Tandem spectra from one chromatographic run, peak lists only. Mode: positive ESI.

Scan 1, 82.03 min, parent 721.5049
184.0611 41
465.5078 9
469.4095 12
537.5317 13
580.6287 17
594.5289 13
595.4984 33
597.7793 25
606.7322 16
621.5920 10
633.5551 9
636.2876 29
658.6567 15
660.8025 18
661.6600 29
662.6472 16
663.5514 38
667.8960 11
676.8536 13
677.5258 24
678.7640 16
679.6807 12
685.5364 15
686.6443 8
702.7362 33
703.7089 100
704.6672 52
705.7306 12

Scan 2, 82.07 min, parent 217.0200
85.9930 2
94.1200 2
111.0406 8
112.9866 2
118.1483 3
119.0402 3
123.1068 4
125.0513 3
129.0455 5
129.9985 3
139.1585 3
143.1072 6
146.8931 2
152.1172 3
155.1096 17
157.1492 100
158.1299 27
160.9953 11
172.0850 3
173.1425 20
174.1645 10
175.1999 22
176.0955 45
181.1555 5
187.1943 2
199.2212 100
200.2069 12

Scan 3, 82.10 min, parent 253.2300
98.0904 3
138.1136 38
139.0842 16
141.1313 14
153.0882 18
154.1266 24
169.0397 2
180.2300 34
181.2216 100
193.0792 8
194.1860 2
195.1924 8
196.1864 79
197.1956 3
210.2589 8
211.0735 16
235.2477 88
236.2487 39

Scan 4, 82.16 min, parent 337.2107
95.0850 37
97.1010 26
100.1120 30
109.1007 42
115.8529 14
119.0871 21
123.1165 48
135.1155 20
138.0000 42
151.1469 21
161.9999 22
179.0257 53
197.0366 30
238.2155 52
249.1444 32
319.2790 19
337.2149 100

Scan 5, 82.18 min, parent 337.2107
95.0526 7
123.0682 5
140.9943 4
153.1842 5
179.1044 16
180.9493 4
199.2559 6
222.0170 7
223.2824 5
239.2826 11
243.2728 4
245.2858 8
249.1689 9
253.2049 9
255.2504 11
263.2602 11
265.3011 11
277.2299 23
278.3157 9
279.2010 17
280.3469 7
291.2551 13
293.3519 5
295.2356 14
295.9419 4
309.3060 4
319.3637 100
320.2943 22

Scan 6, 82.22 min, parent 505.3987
235.1497 5
261.3287 5
337.2955 5
343.2364 8
364.3759 5
365.3913 9
372.1344 4
381.4622 5
387.2014 8
403.3734 6
405.0562 5
415.3032 7
417.2311 7
420.2258 10
421.0509 10
445.3387 29
446.4482 9
447.3710 29
448.4084 6
449.4793 10
459.4408 8
461.3202 6
463.1048 12
469.4086 17
477.3334 5
487.4650 100
488.3549 17
497.1750 17

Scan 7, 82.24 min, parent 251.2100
117.0352 2
124.0956 15
132.1403 2
133.0646 4
135.1319 2
138.0994 3
139.1150 13
140.1261 3
149.1248 2
152.1689 2
153.1269 9
154.0972 100
168.1169 3
175.1814 5
177.1820 2
178.1755 3
179.1067 17
180.1530 8
181.1624 2
191.1147 11
192.2469 2
193.1505 9
194.1185 23
205.1964 2
209.1711 7
233.1774 30
234.2402 18

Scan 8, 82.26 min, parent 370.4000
132.1207 3
177.1734 2
190.1680 2
195.1242 3
227.1959 2
244.2640 4
248.3137 2
270.3040 2
277.2997 2
281.2754 3
282.1318 3
285.0437 7
294.9891 6
308.2617 5
310.1988 14
311.2285 5
312.1825 8
313.0625 3
328.2362 5
329.0492 14
334.3205 4
335.3818 3
352.4012 100
353.3681 28

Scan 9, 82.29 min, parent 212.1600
97.1191 5
100.1263 16
111.1525 3
113.0602 13
114.0685 30
116.1190 3
125.1050 7
126.0383 47
127.0211 3
135.9102 3
138.1392 9
139.0857 35
141.1778 7
141.9788 3
152.0982 22
153.2023 57
154.0957 100
155.1914 85
156.1447 3
167.0513 5
168.1708 5
170.0947 41
177.0755 4
179.1917 3
180.1456 12
184.0576 6
194.1787 47
195.1154 24

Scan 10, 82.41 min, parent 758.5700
184.0642 100
281.0480 45
282.0430 3
283.2711 3
341.0997 7
355.1689 9
364.3290 3
392.4258 5
415.2285 2
429.1853 20
430.1409 3
503.1506 52
504.2430 5
604.6284 3
617.6541 4
673.4895 10
683.9244 3
698.2729 7
698.9540 4
699.5975 11
700.7783 9
701.6185 4
712.8282 2
714.4116 4
720.6504 3
723.7935 5
740.6473 27
741.8303 11

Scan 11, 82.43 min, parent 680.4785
299.3464 5
323.3305 14
392.2130 4
396.4741 4
407.3355 5
474.4831 4
563.3942 3
567.2761 4
578.1125 5
578.9986 3
582.8284 3
595.2548 10
604.4617 4
605.7782 5
608.3595 3
620.0281 13
620.8704 11
621.6832 10
622.4917 12
624.6594 10
637.5926 4
644.7206 11
645.5950 5
662.0193 75
662.8954 100
663.7012 31
671.6684 4
672.2773 4

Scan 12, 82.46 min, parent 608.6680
296.3849 21
352.5097 27
590.8270 100
591.8284 43

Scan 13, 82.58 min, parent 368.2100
132.1253 100
307.6993 3
308.3094 4
310.1272 2
340.3631 4
350.2958 16
351.2510 8

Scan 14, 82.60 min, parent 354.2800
103.0900 100
118.1471 34
175.1675 67
337.3132 31

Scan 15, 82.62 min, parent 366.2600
154.1876 27
180.0871 4
203.0743 3
206.2047 3
224.0487 3
238.2206 6
247.9832 3
266.2577 5
268.3102 6
273.3277 3
277.2347 3
281.1923 6
282.3116 7
292.8458 3
294.2643 3
304.1750 3
305.1494 4
306.2053 23
307.3025 16
309.2931 6
320.3722 5
322.1942 5
324.2025 10
325.2927 4
330.3093 8
338.4022 6
348.2349 100
349.3759 42

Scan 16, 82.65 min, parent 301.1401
81.0104 7
95.1236 3
96.0362 5
104.0473 9
111.0795 6
123.1370 6
162.1515 7
191.0119 6
201.2448 10
202.1818 27
204.1631 16
216.9565 11
219.1075 4
222.2392 8
228.1564 6
241.1381 27
243.2673 9
244.2778 29
245.1998 30
255.2558 23
256.3124 6
257.2881 3
258.1581 3
266.2775 10
272.2753 24
282.3374 11
283.2825 100
287.1569 10

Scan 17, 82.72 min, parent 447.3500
92.0482 6
149.0228 100
184.9865 10
235.1402 11
244.9165 5
297.2633 6
300.8346 6
305.1210 6
324.6972 7
330.7907 5
361.0221 16
378.0190 6
389.0902 8

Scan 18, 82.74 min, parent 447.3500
99.1208 14
141.0798 67
149.0180 8
235.2110 7
287.0079 2
287.9129 2
289.1099 100
307.2117 28
362.1006 3
363.0717 2
387.2821 8
389.2309 6
428.7201 2
429.3822 20
430.4903 7
431.1565 20

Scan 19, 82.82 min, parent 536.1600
149.0444 38
167.0549 16
221.0836 8
223.0626 9
239.0938 6
281.0502 47
297.0805 2
299.0607 100
302.9073 3
304.9038 2
320.9182 9
322.9141 3
341.0154 5
344.9755 12
358.8424 6
359.0274 15
415.0351 49
417.8556 24
433.8514 3
434.8591 4
451.8621 8
476.8687 53
503.1059 10

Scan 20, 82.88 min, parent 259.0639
98.1011 9
100.1010 5
142.0330 3
144.1787 7
155.1375 5
157.1336 6
162.1260 100
184.2167 6
185.1935 51
186.2002 8
188.1687 5
198.1048 32
199.1729 38
200.0997 15
201.1636 11
202.2144 32
203.0984 11
213.2056 4
214.1803 5
215.1396 4
217.1702 32
223.2486 6
224.1733 5
229.1630 32
230.2141 5
240.2682 16
241.1559 76
242.1693 26

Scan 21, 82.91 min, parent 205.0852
116.1308 6
123.0998 4
145.0580 3
146.9830 21
148.9678 100
159.1346 7
161.1660 4
163.1612 91
164.0556 9
173.2062 10
177.0908 2
187.2149 34
188.1945 41

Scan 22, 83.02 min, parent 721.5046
95.0850 3
146.9818 3
184.0727 100
185.0761 8
595.3315 4

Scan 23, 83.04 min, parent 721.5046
184.0988 61
185.1168 9
387.3951 10
397.2736 14
464.4118 12
465.4713 15
533.5291 24
574.8804 10
575.8395 12
580.7028 26
593.4750 9
595.4901 40
597.6635 30
630.7640 11
636.3535 29
637.1121 14
657.8257 14
659.8884 9
661.3521 49
662.1058 13
663.5129 53
675.7211 9
677.6417 19
678.6002 16
679.7825 14
702.7821 48
703.8900 100
704.9459 35

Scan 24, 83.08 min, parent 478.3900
179.0996 5
349.4000 5
360.2364 5
361.2183 15
363.1068 9
377.3335 8
387.3866 5
391.4033 5
393.1364 17
394.0765 13
403.2722 4
404.2411 7
415.3067 10
418.4407 43
419.4837 14
420.3682 14
421.2795 9
433.3141 6
436.5305 8
437.2744 4
442.2404 16
443.4197 12
450.4724 4
459.8057 35
460.4527 100
461.4035 63
462.3911 10
469.6968 10

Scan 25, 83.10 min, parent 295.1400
109.1474 3
140.1791 14
149.0778 4
153.1680 2
155.1924 3
156.1194 2
179.1614 4
180.2088 16
183.2116 7
195.2050 10
196.1276 27
197.2212 3
207.1459 3
220.1907 9
221.2070 4
224.2555 2
235.1527 10
236.0244 2
237.2754 7
238.2232 100
239.1251 3
253.1629 5
259.2193 4
267.2731 3
277.2073 56
278.2921 30

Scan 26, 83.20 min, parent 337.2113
123.1454 8
139.0809 3
149.1353 4
179.1282 11
191.1495 4
195.1111 4
199.2087 3
210.2290 3
225.1485 4
231.2288 4
235.2897 3
242.1952 4
249.1469 4
253.0863 4
263.2611 6
277.2314 25
278.2557 5
279.1840 18
280.3405 5
281.2266 10
291.2054 14
293.2773 6
295.3145 12
301.3073 14
306.1075 3
309.3303 5
319.3071 100
320.2811 10

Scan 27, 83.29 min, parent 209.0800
112.1217 3
149.0430 67
151.1699 7
152.1908 18
153.1772 2
167.0134 43
168.0676 2
181.1757 3
189.8141 3
191.0437 100
192.0992 11

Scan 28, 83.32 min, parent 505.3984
225.2518 5
281.1203 7
283.1425 5
343.0637 4
347.3119 7
349.3648 5
355.1761 5
359.3183 8
361.4014 4
388.2198 5
393.1817 4
417.4262 5
420.8697 5
431.3945 7
445.2322 29
446.1262 6
447.1181 22
448.5316 4
449.4291 4
461.4554 8
462.5236 7
463.3706 4
467.1270 5
469.3840 13
476.0671 5
487.4649 100
488.3672 23
497.2889 24

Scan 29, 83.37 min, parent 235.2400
118.1109 100
118.8859 2
132.0635 8
136.1438 5
138.0768 23
153.1932 4
175.0953 4
176.0073 2
178.1633 23
193.1213 14
217.2691 11
218.1005 5

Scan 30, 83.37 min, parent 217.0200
98.9749 1
111.0438 2
112.0748 1
114.0909 1
115.9238 1
137.0004 1
147.1156 1
155.0699 5
156.1016 2
157.0956 1
157.9344 3
157.9521 1
158.0119 2
158.9470 6
173.0554 1
173.0804 3
174.9692 1
175.1120 1
175.9849 1
189.1269 1
199.1003 1
200.1431 1
217.0174 100

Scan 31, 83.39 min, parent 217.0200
101.0818 4
107.1132 3
115.0771 5
135.1165 3
143.0984 2
146.0020 3
147.1206 3
149.1135 2
155.1167 29
157.1994 100
157.9622 30
158.9731 14
161.1338 4
173.1399 28
174.1893 3
175.1014 7
176.1050 37
199.1602 83
200.1898 23

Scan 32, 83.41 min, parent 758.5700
184.0861 100
281.0836 43
299.1325 2
341.1526 5
355.2078 7
392.3658 5
415.1546 6
420.4745 4
429.1552 21
503.2847 42
504.1972 8
564.6042 2
596.4714 3
617.6894 6
646.7873 4
673.3406 6
695.6426 2
698.7954 6
699.7910 8
700.8567 5
714.4337 5
717.0081 4
722.6797 4
738.9103 2
740.0105 10
740.8109 11
741.6530 7
742.5511 2

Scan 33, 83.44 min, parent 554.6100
283.3176 1
296.3304 18
297.3338 24
298.3374 5
300.3254 2
301.3289 2
535.5989 12
536.6030 4
554.6135 100

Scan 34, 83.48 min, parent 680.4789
324.4036 8
441.3899 6
455.6721 6
521.4373 6
549.7417 13
563.4114 7
568.3985 8
595.0650 26
596.0206 11
603.9385 8
606.6821 6
617.6730 6
619.7399 6
620.7162 12
622.5548 24
623.4265 8
624.4336 27
634.7673 7
636.2632 7
637.2136 7
644.6028 18
645.5196 6
646.4817 7
658.1474 7
661.9013 80
662.7390 100
663.5657 60
671.0678 8

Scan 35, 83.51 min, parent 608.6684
296.3715 22
590.7930 100
591.7836 41

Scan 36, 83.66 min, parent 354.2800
103.0444 100
118.1408 35
175.1368 71
294.2373 3
337.2535 30

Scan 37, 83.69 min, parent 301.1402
86.1207 7
144.0993 12
157.1669 7
169.0728 11
171.0479 18
173.1451 8
175.1260 21
178.9536 10
180.1791 7
199.2191 13
204.2566 17
216.2223 14
217.2197 8
218.8694 14
225.2128 9
227.0472 23
238.2455 8
240.2954 100
241.1467 51
244.1941 25
245.2799 38
259.2546 33
265.1236 8
269.1903 16
272.7490 11
282.2068 65
283.2505 84
284.1709 33

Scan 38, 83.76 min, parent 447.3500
85.1123 21
141.0764 61
149.0658 6
235.2232 9
288.0136 7
289.0935 100
307.2244 32
362.0029 3
363.0833 2
387.0009 7
389.2639 6
404.2275 3
411.2133 3
429.3164 24
430.9085 35
431.6827 3

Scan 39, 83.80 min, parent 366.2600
123.1176 29
146.8906 17
154.1196 100
208.1777 20
226.2147 19
254.1784 18
257.1134 15
259.0434 20
281.8969 17
282.1366 18
348.2199 29
348.3163 28

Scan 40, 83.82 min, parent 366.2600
154.1009 23
189.1663 5
211.2415 6
226.8691 8
233.2434 5
240.2254 8
248.1729 7
252.1137 8
254.3008 7
255.0638 5
261.3068 5
274.1753 6
278.2655 5
281.2520 17
290.2277 8
294.2333 13
296.3114 7
304.0452 9
306.0968 48
307.0915 19
308.2874 24
309.2349 22
320.3551 6
324.0020 30
331.2804 5
338.3976 8
348.2851 100
349.2821 61

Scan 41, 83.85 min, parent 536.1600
149.0444 38
167.0548 16
221.0836 8
223.0627 9
225.0417 3
239.0941 6
281.0502 50
297.0823 2
299.0607 100
302.9074 4
320.9182 9
322.9143 5
341.0161 6
344.9753 15
358.8425 4
359.0274 16
415.0351 51
417.8557 26
433.8493 2
434.8585 5
451.8607 7
476.8684 48
503.1061 8

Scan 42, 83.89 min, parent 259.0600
109.0887 7
123.1083 6
139.1317 5
147.1191 7
156.0261 3
157.0945 3
159.1035 4
162.1467 100
163.1427 6
170.1845 2
173.2019 5
175.2013 4
177.1748 4
181.1172 3
185.1783 70
198.2060 33
199.1998 67
200.1655 11
202.1289 42
213.2617 3
214.0182 4
215.1331 6
217.1583 15
223.1749 6
229.1433 12
240.2233 9
241.2292 50
242.2632 18

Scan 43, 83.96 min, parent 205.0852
105.1214 13
121.1583 9
123.1564 25
135.1802 27
145.0510 9
146.9267 10
148.1720 5
149.0878 100
159.0669 3
163.0589 76
164.1421 11
187.1379 45
188.1788 22
189.0724 16

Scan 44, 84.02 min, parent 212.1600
113.1262 31
126.1688 26
138.1057 5
139.1212 35
140.1737 41
141.0876 4
152.1662 22
153.1364 46
154.1540 100
155.1333 87
170.1825 11
184.1859 3

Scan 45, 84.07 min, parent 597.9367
255.3173 8
371.3074 20
452.3379 7
455.4671 11
465.2429 17
467.3236 13
479.8498 8
480.7246 12
482.5607 9
498.4188 10
509.5396 8
510.3859 7
512.3986 17
513.3450 42
524.4519 12
537.6791 58
538.4924 16
539.5130 32
540.4072 22
552.4935 7
553.6215 13
554.4321 9
555.6379 7
562.5769 13
566.3699 9
579.4999 72
580.5107 80
581.5256 100

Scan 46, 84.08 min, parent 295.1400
138.1837 5
140.1223 14
141.0564 3
154.1996 3
178.2039 8
179.1481 7
181.2303 15
182.1986 9
183.2180 7
196.2490 27
197.1500 3
198.1973 8
207.1162 4
211.1406 2
220.2331 7
235.2187 13
237.2594 8
238.2162 100
239.0710 6
252.2783 4
253.1717 4
259.2637 6
267.3064 2
277.2307 60
278.1859 42

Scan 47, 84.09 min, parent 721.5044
162.9022 2
176.8279 3
184.0725 100
185.0760 6
200.8204 2
250.9725 2
300.8416 2
318.8423 2
343.0616 2
435.1568 2
437.2068 3
469.2044 4
473.7213 2
595.3453 3

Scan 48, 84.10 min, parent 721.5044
184.1169 28
469.3381 10
533.5471 7
551.7120 10
575.0983 11
578.5765 8
580.8363 20
595.5182 57
597.7000 36
612.2979 7
623.7163 13
636.3955 21
637.2713 13
641.5206 10
660.7300 14
661.5469 19
662.7319 22
663.7513 19
664.5073 11
675.7914 8
677.7179 13
678.9226 8
679.7683 12
685.6357 14
702.9312 52
703.6847 100
704.7786 43
705.7025 15

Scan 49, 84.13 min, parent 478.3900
179.1475 11
255.2015 9
306.3517 9
320.2407 10
357.2178 10
371.1884 14
380.2702 11
388.2901 12
393.2029 33
394.2327 8
415.3107 12
418.3010 22
419.2220 34
420.3245 22
421.4303 18
422.4428 8
432.4200 10
433.9761 21
435.1797 21
436.0933 33
437.3703 18
442.3585 28
443.3990 14
448.1882 9
459.8621 52
461.3979 100
462.3344 13
470.1588 27

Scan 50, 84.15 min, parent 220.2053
121.0549 6
134.1040 16
136.1263 31
138.1273 9
145.0978 21
146.0419 11
147.0692 12
148.1225 9
152.0786 8
156.0223 17
160.0715 67
161.2098 11
162.2041 2
163.2106 37
164.1013 51
166.1276 12
177.1958 15
179.0562 9
184.1644 5
200.2258 12
201.1060 9
202.0789 100
203.1259 65
205.1458 13

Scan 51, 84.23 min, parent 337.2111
109.0821 4
125.1588 5
139.1517 4
163.1966 5
179.1711 18
193.1517 4
207.2370 4
221.2314 6
223.2198 4
225.1397 5
238.2644 22
239.2763 4
249.1870 4
252.8105 8
255.1929 5
263.1134 11
265.2791 9
271.3099 4
273.1778 6
277.1815 28
278.9927 21
291.3398 15
293.1970 7
295.1802 14
301.3155 8
309.3528 6
319.2496 100
320.2522 23

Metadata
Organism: Homo sapiens
Acquired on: LTQ Orbitrap Velos
Run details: method: lipidomics LC-MS/MS positive mode, HSS T3 column, LTQ Orbitrap Velos; treatment: mock infection; time: 0 h; material: primary human airway epithelial cells
Project: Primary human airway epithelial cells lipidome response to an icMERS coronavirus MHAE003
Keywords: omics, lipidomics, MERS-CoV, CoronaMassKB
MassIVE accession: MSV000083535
